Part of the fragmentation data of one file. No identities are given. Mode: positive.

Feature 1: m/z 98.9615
VERY STRONG (> 70 %): 80.974
MEDIUM (10–30 %): 62.961 70.940
WEAK (≤ 10 %): 43.055

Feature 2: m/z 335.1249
VERY STRONG (> 70 %): 335.120
STRONG (30–70 %): 165.055 200.915
MEDIUM (10–30 %): 46.064 85.099 149.026 237.934 258.986 271.124 295.061
WEAK (≤ 10 %): 89.062 91.052 177.158 253.058

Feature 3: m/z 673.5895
VERY STRONG (> 70 %): 673.587
MEDIUM (10–30 %): 305.243
WEAK (≤ 10 %): 46.065 147.090 207.113 226.947 243.213 255.188 277.277 302.858 306.044 306.945 322.942 527.280 538.043 547.742 551.760 551.843 566.869 641.323 670.310

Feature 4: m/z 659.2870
VERY STRONG (> 70 %): 659.284
WEAK (≤ 10 %): 64.978 226.955 269.202 377.156 442.900 449.344 471.174 476.946 497.008 528.830 578.923 617.939

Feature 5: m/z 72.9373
VERY STRONG (> 70 %): 44.050 45.034 72.937
STRONG (30–70 %): 44.014 55.935
MEDIUM (10–30 %): 41.038 42.034 43.018 45.052 46.065 57.058
WEAK (≤ 10 %): 44.079 44.264 44.996 45.094 56.049

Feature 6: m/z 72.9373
VERY STRONG (> 70 %): 55.935 72.937
STRONG (30–70 %): 45.034
MEDIUM (10–30 %): 41.039 42.034
WEAK (≤ 10 %): 43.017 44.013 44.049 71.068

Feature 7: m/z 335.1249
VERY STRONG (> 70 %): 335.121
MEDIUM (10–30 %): 84.078 195.885 198.932
WEAK (≤ 10 %): 84.115 91.049 121.060 137.061 149.129 150.966 179.099 239.170 287.115 288.999 295.196 303.229

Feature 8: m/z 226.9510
VERY STRONG (> 70 %): 90.977
STRONG (30–70 %): 167.019
MEDIUM (10–30 %): 91.056 197.029
WEAK (≤ 10 %): 45.034 81.070 95.046

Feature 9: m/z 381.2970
VERY STRONG (> 70 %): 381.296
STRONG (30–70 %): 90.977 121.099
MEDIUM (10–30 %): 69.068 74.030 83.083 90.066 313.190 322.209 341.192
WEAK (≤ 10 %): 73.037 83.107 299.274 307.151 312.318 349.166

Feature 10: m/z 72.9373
VERY STRONG (> 70 %): 45.035 55.935 72.938
STRONG (30–70 %): 43.019
MEDIUM (10–30 %): 41.038 44.050
WEAK (≤ 10 %): 43.047 43.573 44.129 44.167 45.064

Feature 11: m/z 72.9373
VERY STRONG (> 70 %): 44.050 55.935 72.937
STRONG (30–70 %): 45.033
MEDIUM (10–30 %): 42.035 43.054 56.049
WEAK (≤ 10 %): 41.038 41.124 46.064

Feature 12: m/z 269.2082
VERY STRONG (> 70 %): 73.041 83.087
STRONG (30–70 %): 43.054 64.976 141.130 167.007 209.009 269.208
MEDIUM (10–30 %): 55.014 69.071 137.060 226.252

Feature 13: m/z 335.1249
VERY STRONG (> 70 %): 335.125
STRONG (30–70 %): 88.978
MEDIUM (10–30 %): 62.981 64.979 124.118 160.966 217.060 228.988 242.917 266.976 303.140 303.221
WEAK (≤ 10 %): 201.126 288.956

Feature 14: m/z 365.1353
VERY STRONG (> 70 %): 365.135
MEDIUM (10–30 %): 57.053 71.087
WEAK (≤ 10 %): 57.084 64.975 64.986 92.983 145.023 151.093 193.080 202.081 203.049 217.866 231.207 256.896 262.213 271.025 275.792 289.140 305.157 317.811 333.203

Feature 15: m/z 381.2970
VERY STRONG (> 70 %): 381.297
MEDIUM (10–30 %): 64.978 69.071 90.978 167.108 177.126 206.038 209.055 282.248 304.207
WEAK (≤ 10 %): 73.064 89.059 167.135 176.184 189.030 237.985 282.298 306.275 315.311 319.183 348.200 349.202 361.270

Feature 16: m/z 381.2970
VERY STRONG (> 70 %): 381.297
MEDIUM (10–30 %): 73.041 88.977 95.084 99.987 157.084 169.084 281.211 349.276
WEAK (≤ 10 %): 57.071 73.076 95.131 100.110 104.970 105.030 131.081 169.114 172.860 217.198 241.224 273.789 275.195 307.810 318.270 318.816 337.190 337.239 349.247 361.062

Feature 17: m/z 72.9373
VERY STRONG (> 70 %): 45.034 72.937
STRONG (30–70 %): 55.935
MEDIUM (10–30 %): 41.040 42.033 44.050 45.057 57.033
WEAK (≤ 10 %): 45.237 56.049 56.379 71.045

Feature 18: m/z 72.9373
VERY STRONG (> 70 %): 55.935 72.937
MEDIUM (10–30 %): 44.049 45.034 45.053
WEAK (≤ 10 %): 43.018 45.079 46.066

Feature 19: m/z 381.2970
VERY STRONG (> 70 %): 381.295
MEDIUM (10–30 %): 45.031 90.973 91.983 98.963
WEAK (≤ 10 %): 98.990 99.000 138.906 179.098 179.126 223.908 235.207 245.793 255.240 260.957 267.122 313.166

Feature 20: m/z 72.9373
VERY STRONG (> 70 %): 44.051 55.934
STRONG (30–70 %): 41.039 43.018 72.937
MEDIUM (10–30 %): 45.034 45.053 58.029 58.043
WEAK (≤ 10 %): 43.054 44.013 55.051 56.051 57.057

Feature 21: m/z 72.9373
VERY STRONG (> 70 %): 55.935 72.937
STRONG (30–70 %): 45.034
MEDIUM (10–30 %): 43.018 45.053
WEAK (≤ 10 %): 40.971 41.040 46.065 56.005 65.357

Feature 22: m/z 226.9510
VERY STRONG (> 70 %): 90.977
MEDIUM (10–30 %): 73.038 167.018
WEAK (≤ 10 %): 137.004 167.859 170.862 197.024 198.083

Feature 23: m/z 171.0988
VERY STRONG (> 70 %): 71.011 97.939 121.954 138.969
STRONG (30–70 %): 53.040 79.952 93.072 98.931 155.075
MEDIUM (10–30 %): 93.057 94.976 98.952
WEAK (≤ 10 %): 71.045 121.999 139.010

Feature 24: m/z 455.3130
VERY STRONG (> 70 %): 455.312
MEDIUM (10–30 %): 64.977
WEAK (≤ 10 %): 74.094 75.098 84.912 168.027 188.035 230.884 272.803 275.809 315.159 318.992 319.784 329.165 364.792 409.790 422.979 423.132

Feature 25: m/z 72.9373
VERY STRONG (> 70 %): 41.039 44.050 45.034 55.934
STRONG (30–70 %): 72.937
MEDIUM (10–30 %): 41.026 42.034 45.051
WEAK (≤ 10 %): 41.063 41.255

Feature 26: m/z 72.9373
VERY STRONG (> 70 %): 44.050 72.937
STRONG (30–70 %): 45.034 55.935
MEDIUM (10–30 %): 42.034
WEAK (≤ 10 %): 41.038 42.162 43.303 44.791 44.997 45.183 56.049 57.059 57.124 70.065

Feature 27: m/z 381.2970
VERY STRONG (> 70 %): 381.294
STRONG (30–70 %): 46.065 158.962
MEDIUM (10–30 %): 87.980 90.976 156.979 191.030 198.859 203.859 273.777 275.055 309.249
WEAK (≤ 10 %): 274.038 291.811

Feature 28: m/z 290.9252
VERY STRONG (> 70 %): 114.985 122.082 168.866 182.881 184.898
STRONG (30–70 %): 57.070 74.061 82.958 112.967 119.087 152.872 154.890 170.916 184.859 198.877 219.174 242.247
MEDIUM (10–30 %): 44.047 88.074 89.056 100.930 118.082 144.991 151.094 170.877 180.866 193.075 214.906 228.889 243.937 246.813
WEAK (≤ 10 %): 139.169 183.212 185.208 228.833 243.246

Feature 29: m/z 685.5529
VERY STRONG (> 70 %): 685.550
MEDIUM (10–30 %): 317.207
WEAK (≤ 10 %): 73.044 129.055 159.808 219.206 221.077 222.083 226.949 259.237 313.241 318.207 343.002 411.342 421.225 429.088 430.092 548.352 549.288 550.746 653.147

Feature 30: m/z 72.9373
VERY STRONG (> 70 %): 72.937
STRONG (30–70 %): 41.039 44.050 55.934
MEDIUM (10–30 %): 43.018 45.034 45.053
WEAK (≤ 10 %): 43.038 44.074 55.962 56.008 56.038 56.160

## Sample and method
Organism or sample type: Homo sapiens
Instrument: 6545 Q-TOF LC/MS
Dataset: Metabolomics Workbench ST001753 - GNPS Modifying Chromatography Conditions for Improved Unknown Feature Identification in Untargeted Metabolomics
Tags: GNPS
Accession: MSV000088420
